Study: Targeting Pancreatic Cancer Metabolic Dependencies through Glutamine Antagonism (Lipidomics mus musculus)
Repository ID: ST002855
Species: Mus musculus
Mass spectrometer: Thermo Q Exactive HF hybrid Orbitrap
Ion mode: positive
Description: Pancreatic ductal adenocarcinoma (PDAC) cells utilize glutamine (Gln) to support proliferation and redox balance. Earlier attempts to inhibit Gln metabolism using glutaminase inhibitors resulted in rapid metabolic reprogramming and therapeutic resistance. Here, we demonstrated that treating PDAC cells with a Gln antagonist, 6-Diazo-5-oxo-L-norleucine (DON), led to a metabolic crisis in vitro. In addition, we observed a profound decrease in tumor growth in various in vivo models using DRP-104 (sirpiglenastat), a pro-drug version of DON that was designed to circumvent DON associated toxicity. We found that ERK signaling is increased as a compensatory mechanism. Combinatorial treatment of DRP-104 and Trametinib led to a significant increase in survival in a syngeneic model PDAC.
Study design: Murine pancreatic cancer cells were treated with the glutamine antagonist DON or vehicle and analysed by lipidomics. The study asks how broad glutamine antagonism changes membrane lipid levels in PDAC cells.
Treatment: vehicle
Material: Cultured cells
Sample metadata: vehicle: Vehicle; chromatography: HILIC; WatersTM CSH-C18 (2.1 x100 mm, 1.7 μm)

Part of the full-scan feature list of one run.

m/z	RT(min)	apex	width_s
416.3732	0.14	1.1e5	18
624.2362	0.14	5.5e4	22
355.0695	0.14	3.5e4	14
486.3268	0.16	1.7e5	16
450.0635	0.16	1.7e5	6
386.2381	0.16	1.7e5	7
447.3472	0.16	1.5e5	22
698.2547	0.16	1.2e5	18
430.2648	0.16	1.1e5	6
365.2659	0.16	1.1e5	12
360.3103	0.16	1.0e5	6
508.2387	0.16	1.0e5	7
508.2748	0.16	9.8e4	7
435.2950	0.16	9.8e4	7
550.2171	0.16	9.5e4	6
356.2274	0.16	8.9e4	7
400.2539	0.16	8.1e4	6
488.3425	0.16	7.5e4	6
353.3240	0.16	6.9e4	11
416.2854	0.16	6.0e4	7
421.3289	0.16	6.0e4	22
832.2394	0.16	5.1e4	7
454.3274	0.16	5.0e4	20
468.2855	0.16	4.7e4	6
576.3412	0.16	3.9e4	10
532.5295	0.16	3.5e4	10
447.2337	0.16	3.3e4	18
415.2117	0.16	3.1e4	45
444.3169	0.19	1.5e5	19
498.2910	0.19	1.2e5	6
431.1914	0.19	1.2e5	6
453.1723	0.19	1.2e5	6
352.3208	0.19	1.1e5	26
394.3466	0.19	1.1e5	37
506.2957	0.19	1.0e5	7
666.3328	0.19	9.9e4	6
446.2959	0.19	8.2e4	6
447.1863	0.19	7.5e4	7
354.3363	0.19	7.4e4	10
1621.9628	0.19	5.1e4	11
